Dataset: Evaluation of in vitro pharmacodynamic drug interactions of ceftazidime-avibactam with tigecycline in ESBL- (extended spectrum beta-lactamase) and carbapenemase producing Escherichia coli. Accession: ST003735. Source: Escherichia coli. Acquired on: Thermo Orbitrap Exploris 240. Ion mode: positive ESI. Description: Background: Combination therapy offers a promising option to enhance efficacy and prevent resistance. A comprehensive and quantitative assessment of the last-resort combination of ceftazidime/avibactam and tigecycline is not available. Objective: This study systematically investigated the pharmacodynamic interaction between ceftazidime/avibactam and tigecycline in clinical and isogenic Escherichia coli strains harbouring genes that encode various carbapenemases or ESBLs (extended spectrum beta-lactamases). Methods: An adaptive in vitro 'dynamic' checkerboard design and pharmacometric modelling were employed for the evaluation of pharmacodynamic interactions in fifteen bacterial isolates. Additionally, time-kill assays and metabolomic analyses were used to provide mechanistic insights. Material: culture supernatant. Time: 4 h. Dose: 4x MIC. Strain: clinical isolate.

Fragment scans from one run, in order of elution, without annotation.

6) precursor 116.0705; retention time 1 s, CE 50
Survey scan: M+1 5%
peak_mz: 70.0650; 116.0705
RelativeIntensity: 999; 221

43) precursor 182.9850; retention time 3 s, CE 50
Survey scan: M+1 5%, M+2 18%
peak_mz: 70.0654; 72.0808; 84.0441; 138.0917
RelativeIntensity: 978; 999; 930; 768

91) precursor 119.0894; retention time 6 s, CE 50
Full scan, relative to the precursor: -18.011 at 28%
peak_mz: 67.1496; 69.8358; 73.0840; 81.0800
RelativeIntensity: 730; 820; 999; 754

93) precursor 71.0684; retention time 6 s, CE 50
peak_mz: 63.0413; 63.1823; 71.0683
RelativeIntensity: 59; 58; 999

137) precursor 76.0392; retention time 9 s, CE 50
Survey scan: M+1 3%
peak_mz: 59.0675; 76.0392
RelativeIntensity: 808; 999

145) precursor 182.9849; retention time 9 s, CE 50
peak_mz: 49.9275; 70.0650; 72.0807; 98.1137
RelativeIntensity: 534; 768; 999; 627

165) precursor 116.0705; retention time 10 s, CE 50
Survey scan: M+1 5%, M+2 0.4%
peak_mz: 70.0651; 116.0706
RelativeIntensity: 999; 213

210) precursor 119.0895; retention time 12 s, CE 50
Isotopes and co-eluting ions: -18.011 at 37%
peak_mz: 73.0839; 83.6079; 85.1262
RelativeIntensity: 999; 659; 659

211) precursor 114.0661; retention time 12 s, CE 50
peak_mz: 44.0495; 68.0494; 69.0698; 86.0707; 114.0666
RelativeIntensity: 999; 562; 385; 332; 784

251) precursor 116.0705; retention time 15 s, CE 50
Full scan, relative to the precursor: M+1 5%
peak_mz: 70.0651; 116.0705
RelativeIntensity: 999; 200

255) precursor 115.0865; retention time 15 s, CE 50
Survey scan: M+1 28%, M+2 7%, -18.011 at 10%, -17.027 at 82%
peak_mz: 46.2728; 63.3361; 63.7284; 70.0651; 75.6316; 77.5841; 106.4727; 115.0866
RelativeIntensity: 49; 32; 37; 999; 37; 34; 34; 121

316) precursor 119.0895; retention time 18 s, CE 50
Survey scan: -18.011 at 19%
peak_mz: 44.9950; 54.7860; 61.7262; 103.0548; 103.5486
RelativeIntensity: 567; 649; 865; 999; 629

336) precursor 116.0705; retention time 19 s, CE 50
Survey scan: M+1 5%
peak_mz: 70.0651; 116.0706
RelativeIntensity: 999; 203

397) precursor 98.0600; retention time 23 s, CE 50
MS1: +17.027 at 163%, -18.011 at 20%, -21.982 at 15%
peak_mz: 70.0651; 98.0598
RelativeIntensity: 999; 394

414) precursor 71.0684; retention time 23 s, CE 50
peak_mz: 41.8783; 50.7702; 53.9842; 59.6233; 71.0683
RelativeIntensity: 58; 50; 50; 54; 999

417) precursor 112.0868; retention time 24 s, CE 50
peak_mz: 51.4907; 63.5889; 70.0649; 95.0600; 112.0866
RelativeIntensity: 230; 264; 530; 999; 384

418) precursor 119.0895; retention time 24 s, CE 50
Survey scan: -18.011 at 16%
peak_mz: 46.2238; 57.4495; 73.0844; 103.0546
RelativeIntensity: 606; 614; 999; 717

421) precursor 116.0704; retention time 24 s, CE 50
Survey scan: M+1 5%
peak_mz: 70.0650; 116.0705
RelativeIntensity: 999; 220

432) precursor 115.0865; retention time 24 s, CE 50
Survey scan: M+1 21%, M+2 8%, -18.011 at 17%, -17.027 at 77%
peak_mz: 50.3032; 70.0650; 115.0868
RelativeIntensity: 38; 999; 89

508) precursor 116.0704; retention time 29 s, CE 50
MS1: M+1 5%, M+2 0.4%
peak_mz: 70.0650; 116.0705
RelativeIntensity: 999; 213

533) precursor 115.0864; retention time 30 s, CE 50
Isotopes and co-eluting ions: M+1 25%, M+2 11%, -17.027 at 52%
peak_mz: 45.7081; 49.4887; 70.0650; 90.7458; 115.0869
RelativeIntensity: 34; 35; 999; 36; 45

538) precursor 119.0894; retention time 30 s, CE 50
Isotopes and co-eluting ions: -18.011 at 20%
peak_mz: 61.4922; 68.9797; 73.0838
RelativeIntensity: 743; 729; 999

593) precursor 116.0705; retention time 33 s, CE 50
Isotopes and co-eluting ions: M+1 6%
peak_mz: 70.0650; 116.0705
RelativeIntensity: 999; 217

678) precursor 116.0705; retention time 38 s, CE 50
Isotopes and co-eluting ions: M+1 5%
peak_mz: 70.0651; 116.0706
RelativeIntensity: 999; 202

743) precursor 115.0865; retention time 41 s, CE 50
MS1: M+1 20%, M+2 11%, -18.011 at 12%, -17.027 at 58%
peak_mz: 54.1388; 58.5437; 63.4563; 70.0651; 84.3675; 115.0867
RelativeIntensity: 46; 36; 40; 999; 41; 87

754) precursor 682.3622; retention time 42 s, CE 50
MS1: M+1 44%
peak_mz: 327.3145; 461.4530; 525.1744; 581.2463
RelativeIntensity: 857; 842; 913; 999

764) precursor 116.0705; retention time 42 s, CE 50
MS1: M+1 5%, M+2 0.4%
peak_mz: 70.0651; 116.0705
RelativeIntensity: 999; 199

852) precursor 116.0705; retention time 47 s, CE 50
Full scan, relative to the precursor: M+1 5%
peak_mz: 70.0650; 116.0705
RelativeIntensity: 999; 215

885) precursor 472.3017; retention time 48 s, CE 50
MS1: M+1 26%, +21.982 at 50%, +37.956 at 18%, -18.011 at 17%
peak_mz: 59.0490; 59.3685; 62.7761; 85.5414; 86.0963; 133.3940; 181.4015; 228.3744; 228.4238
RelativeIntensity: 220; 111; 122; 125; 999; 125; 122; 194; 610

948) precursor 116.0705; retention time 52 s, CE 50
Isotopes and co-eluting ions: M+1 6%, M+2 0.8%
peak_mz: 70.0651; 116.0706
RelativeIntensity: 999; 202

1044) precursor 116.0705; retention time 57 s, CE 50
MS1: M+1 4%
peak_mz: 70.0651; 116.0705
RelativeIntensity: 999; 182

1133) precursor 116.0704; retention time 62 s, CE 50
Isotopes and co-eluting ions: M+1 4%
peak_mz: 70.0650; 116.0704
RelativeIntensity: 999; 209

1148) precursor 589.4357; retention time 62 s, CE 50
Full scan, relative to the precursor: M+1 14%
peak_mz: 70.0650; 74.5988; 86.0970; 89.7589; 95.1926; 101.6069; 123.1984; 132.2553; 221.4959; 228.4076; 228.4338; 308.6297
RelativeIntensity: 729; 333; 435; 341; 350; 379; 362; 413; 358; 999; 579; 347

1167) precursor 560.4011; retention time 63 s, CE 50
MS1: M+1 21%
peak_mz: 70.0652; 83.3728; 169.6971; 185.9703; 228.3719; 228.4202; 228.4789
RelativeIntensity: 340; 127; 160; 135; 329; 999; 179

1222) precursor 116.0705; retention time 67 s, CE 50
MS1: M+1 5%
peak_mz: 70.0650; 116.0705
RelativeIntensity: 999; 195

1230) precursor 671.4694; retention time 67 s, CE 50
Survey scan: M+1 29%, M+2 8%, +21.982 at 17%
peak_mz: 72.0807; 86.0965; 169.1340; 183.1495; 193.9596
RelativeIntensity: 514; 914; 999; 748; 256

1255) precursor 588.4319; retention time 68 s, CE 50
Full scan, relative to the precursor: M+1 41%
peak_mz: 66.4398; 70.0652; 86.0966; 228.3990; 228.4317
RelativeIntensity: 112; 208; 214; 584; 999

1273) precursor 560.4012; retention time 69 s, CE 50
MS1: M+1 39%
peak_mz: 68.6097; 109.0379; 228.4053; 353.3210; 482.8508
RelativeIntensity: 537; 579; 999; 555; 608

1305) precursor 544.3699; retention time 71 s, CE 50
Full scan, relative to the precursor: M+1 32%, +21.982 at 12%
peak_mz: 70.0653; 95.9971; 386.7457; 437.0275
RelativeIntensity: 999; 658; 541; 534

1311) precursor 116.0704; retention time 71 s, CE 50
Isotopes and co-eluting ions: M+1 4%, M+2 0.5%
peak_mz: 70.0650; 116.0705
RelativeIntensity: 999; 221

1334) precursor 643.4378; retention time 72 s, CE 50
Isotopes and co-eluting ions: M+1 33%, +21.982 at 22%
peak_mz: 70.0651; 183.1490; 221.9997; 560.4506
RelativeIntensity: 999; 246; 208; 203

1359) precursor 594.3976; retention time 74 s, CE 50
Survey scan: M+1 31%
peak_mz: 146.1600; 228.4240; 229.3298
RelativeIntensity: 67; 999; 74

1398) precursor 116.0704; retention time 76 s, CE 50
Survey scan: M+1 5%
peak_mz: 70.0650; 116.0705
RelativeIntensity: 999; 218

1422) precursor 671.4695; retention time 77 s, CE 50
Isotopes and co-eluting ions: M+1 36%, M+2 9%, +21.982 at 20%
peak_mz: 86.0965; 169.1334; 207.0944; 212.7865; 302.8855; 463.2151; 533.6724; 618.0892
RelativeIntensity: 981; 999; 792; 706; 894; 863; 982; 840

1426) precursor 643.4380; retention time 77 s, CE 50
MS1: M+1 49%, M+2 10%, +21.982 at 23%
peak_mz: 70.0651; 74.2226; 76.0358; 90.3248; 96.6419; 168.5677; 182.5117; 228.4082
RelativeIntensity: 370; 192; 198; 160; 194; 185; 186; 999

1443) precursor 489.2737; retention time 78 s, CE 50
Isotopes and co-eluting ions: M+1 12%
peak_mz: 63.0197; 68.9667; 70.0651; 86.0963; 223.9927
RelativeIntensity: 260; 311; 999; 505; 352

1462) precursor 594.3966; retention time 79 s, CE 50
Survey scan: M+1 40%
peak_mz: 188.1653; 196.0652; 295.9485; 322.1864
RelativeIntensity: 867; 839; 819; 999

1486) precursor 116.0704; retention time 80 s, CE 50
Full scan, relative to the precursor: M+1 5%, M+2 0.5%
peak_mz: 70.0651; 116.0705
RelativeIntensity: 999; 189

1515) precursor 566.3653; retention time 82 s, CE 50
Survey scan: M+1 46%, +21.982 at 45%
peak_mz: 69.5385; 228.4030; 228.4348; 394.0083; 536.2825
RelativeIntensity: 202; 999; 599; 299; 252

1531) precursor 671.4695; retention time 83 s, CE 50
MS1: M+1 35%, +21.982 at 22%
peak_mz: 79.9013; 83.3643; 120.9323; 228.4243; 540.2018
RelativeIntensity: 182; 223; 221; 999; 223

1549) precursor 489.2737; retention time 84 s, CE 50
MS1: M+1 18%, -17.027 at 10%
peak_mz: 70.0651; 144.8201; 327.7367; 371.7485
RelativeIntensity: 999; 303; 301; 311

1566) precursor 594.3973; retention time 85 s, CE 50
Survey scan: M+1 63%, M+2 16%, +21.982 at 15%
peak_mz: 80.4065; 108.3989; 193.7359; 203.6528; 228.4005; 228.4309
RelativeIntensity: 316; 337; 333; 342; 658; 999

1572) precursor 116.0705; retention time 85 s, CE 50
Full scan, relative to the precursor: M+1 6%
peak_mz: 70.0650; 116.0705
RelativeIntensity: 999; 205

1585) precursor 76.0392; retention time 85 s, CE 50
peak_mz: 59.0677
RelativeIntensity: 999

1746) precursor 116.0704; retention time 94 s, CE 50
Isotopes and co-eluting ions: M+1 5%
peak_mz: 70.0650; 116.0705
RelativeIntensity: 999; 216

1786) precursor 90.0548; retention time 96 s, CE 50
peak_mz: 44.0494; 90.0552
RelativeIntensity: 999; 49

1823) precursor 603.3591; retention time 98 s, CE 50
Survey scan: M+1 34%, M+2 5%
peak_mz: 83.0822; 86.0963; 96.6049; 108.5047; 177.5325; 228.4137; 245.1857
RelativeIntensity: 57; 999; 77; 56; 59; 249; 78

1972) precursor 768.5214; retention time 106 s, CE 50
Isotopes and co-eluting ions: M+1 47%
peak_mz: 86.0962; 183.1484; 211.1440; 231.1701
RelativeIntensity: 644; 999; 736; 149

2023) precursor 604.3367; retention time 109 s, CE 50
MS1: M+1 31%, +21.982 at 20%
peak_mz: 70.0651; 86.0964; 194.9359; 245.1872
RelativeIntensity: 82; 999; 67; 118

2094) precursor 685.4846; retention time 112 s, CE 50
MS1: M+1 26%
peak_mz: 86.0963; 88.7205; 183.1499; 198.7662; 228.4293
RelativeIntensity: 950; 213; 999; 192; 778

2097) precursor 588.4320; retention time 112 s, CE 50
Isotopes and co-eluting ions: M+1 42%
peak_mz: 70.0651; 86.0962; 87.7975; 94.6796; 147.2909; 228.3717; 228.4206; 228.4768; 381.3035
RelativeIntensity: 241; 277; 132; 132; 150; 270; 999; 140; 158

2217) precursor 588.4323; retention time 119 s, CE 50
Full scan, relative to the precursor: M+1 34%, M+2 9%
peak_mz: 70.0651; 86.0962; 136.2994; 160.3121; 228.4124
RelativeIntensity: 117; 76; 69; 62; 999

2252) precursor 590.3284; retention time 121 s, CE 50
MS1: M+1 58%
peak_mz: 70.0654; 108.9336; 241.8467; 380.0897
RelativeIntensity: 999; 599; 579; 671

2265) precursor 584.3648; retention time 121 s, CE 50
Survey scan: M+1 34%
peak_mz: 70.0651; 74.0812; 86.0963; 126.2971; 228.4056; 228.4377
RelativeIntensity: 363; 87; 999; 94; 625; 247

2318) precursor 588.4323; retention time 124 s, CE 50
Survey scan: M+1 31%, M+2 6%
peak_mz: 70.0650; 86.0964; 149.9641; 411.2083
RelativeIntensity: 411; 999; 428; 394

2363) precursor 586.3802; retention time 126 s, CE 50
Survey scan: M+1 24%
peak_mz: 69.3837; 86.0969; 93.7409; 97.4501; 228.4098; 384.6947; 513.1968
RelativeIntensity: 145; 184; 149; 181; 999; 163; 219

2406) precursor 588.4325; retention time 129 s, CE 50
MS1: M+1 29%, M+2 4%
peak_mz: 70.0650; 86.0968; 215.9992; 309.2967; 491.5748
RelativeIntensity: 657; 999; 626; 539; 512

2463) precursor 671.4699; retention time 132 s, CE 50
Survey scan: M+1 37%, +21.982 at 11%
peak_mz: 72.0807; 86.0964; 96.9546; 169.1332; 183.1488; 184.9250; 197.1274; 212.8565; 236.2008; 354.1922
RelativeIntensity: 782; 658; 328; 999; 418; 310; 438; 313; 371; 312

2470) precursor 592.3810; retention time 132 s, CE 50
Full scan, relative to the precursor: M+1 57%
peak_mz: 65.4051; 96.0435; 123.7953; 153.2986; 228.4099; 228.4407; 254.2305; 327.4514; 536.1372
RelativeIntensity: 92; 92; 100; 113; 999; 154; 92; 90; 99

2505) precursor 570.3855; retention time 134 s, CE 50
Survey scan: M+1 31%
peak_mz: 70.0651; 72.0806; 86.0966; 110.0716; 134.9477; 138.9781; 315.7361; 521.0418
RelativeIntensity: 999; 283; 759; 355; 257; 259; 275; 310

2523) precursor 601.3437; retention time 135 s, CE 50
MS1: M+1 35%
peak_mz: 72.0807; 86.0965; 210.2500; 230.2063
RelativeIntensity: 859; 999; 170; 199

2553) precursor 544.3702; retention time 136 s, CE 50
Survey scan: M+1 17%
peak_mz: 70.0651; 72.0807; 83.8652; 86.0973; 229.1550; 279.9232; 483.3613
RelativeIntensity: 999; 284; 333; 392; 402; 300; 366

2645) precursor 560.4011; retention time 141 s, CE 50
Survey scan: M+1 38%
peak_mz: 86.0963; 92.9802; 372.7141; 410.7177
RelativeIntensity: 997; 999; 948; 955

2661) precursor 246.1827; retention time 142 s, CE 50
peak_mz: 69.0698; 86.0963; 87.0996
RelativeIntensity: 30; 999; 658
